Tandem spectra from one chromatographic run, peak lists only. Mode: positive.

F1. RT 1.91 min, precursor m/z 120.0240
strong (>30%): 97.0080 120.0238
medium (5-30%): 78.9977 92.0501
weak (<5%): 96.9491

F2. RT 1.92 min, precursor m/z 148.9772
strong (>30%): 65.0393 73.0474 75.0265 91.0580 93.0368 107.9068 121.0282 121.9669 125.9170 148.9772

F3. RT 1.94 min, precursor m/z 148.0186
strong (>30%): 88.9235 97.0080 130.0072 148.0190

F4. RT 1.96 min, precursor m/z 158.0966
strong (>30%): 97.0081 125.0027
medium (5-30%): 55.9352 78.9977 106.9924 128.9509 135.9454 146.9613 153.9560 158.0965
weak (<5%): 53.0394 60.9874 70.9425 71.9301 72.9379 88.9690 90.9483 95.0496 107.9509 111.9687 123.9455 125.9613 129.9787 148.0185

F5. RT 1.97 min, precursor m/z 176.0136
strong (>30%): 97.0081 125.0027
medium (5-30%): 55.9352 78.9976 106.9923 128.9510 146.9612 153.9558 158.0030 176.0133
weak (<5%): 60.9874 70.9587 72.9377 88.9689 90.9483 107.9507 125.9612 135.9453 148.0183 158.9605 166.0294

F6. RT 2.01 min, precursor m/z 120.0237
strong (>30%): 97.0080 120.0236
medium (5-30%): 60.9871 78.9976 92.0497
weak (<5%): 96.9476

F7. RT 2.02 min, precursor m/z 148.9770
strong (>30%): 73.0475 75.0267 76.9426 91.0583 107.0856 148.9775

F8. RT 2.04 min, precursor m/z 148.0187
strong (>30%): 96.9503 130.0290

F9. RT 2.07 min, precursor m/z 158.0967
strong (>30%): 97.0082 125.0028
medium (5-30%): 55.9353 78.9977 106.9924 128.9510 146.9614 153.9561 158.0966
weak (<5%): 53.0395 70.9426 71.9302 72.9379 88.9690 90.9483 107.9510 111.9686 112.0760 125.9613 129.9791 135.9456

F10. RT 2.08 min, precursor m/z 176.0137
strong (>30%): 97.0082 125.0028
medium (5-30%): 55.9353 78.9977 106.9924 128.9509 135.9458 146.9614 153.9561 158.0030 176.0135
weak (<5%): 60.9872 88.9690 90.9483 105.9354 107.9508 125.9609 148.0182 152.9979 166.0291 171.0267

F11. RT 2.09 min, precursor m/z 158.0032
strong (>30%): 97.0082 125.0028
medium (5-30%): 55.9353 78.9977 106.9924 146.9615
weak (<5%): 60.9875 70.9426 72.9379 88.9691 90.9483 111.9689 125.9612 128.9511 129.9792 135.9456 148.0185 153.9561 158.0036

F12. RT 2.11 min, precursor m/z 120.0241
strong (>30%): 97.0079 120.0236
medium (5-30%): 60.9871 78.9974
weak (<5%): 92.0496

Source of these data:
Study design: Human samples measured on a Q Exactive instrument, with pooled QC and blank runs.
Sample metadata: method: Q Exactive; run type: blank
Study: data grenoble-08-06-2020-blabla
Tags: chu
Repository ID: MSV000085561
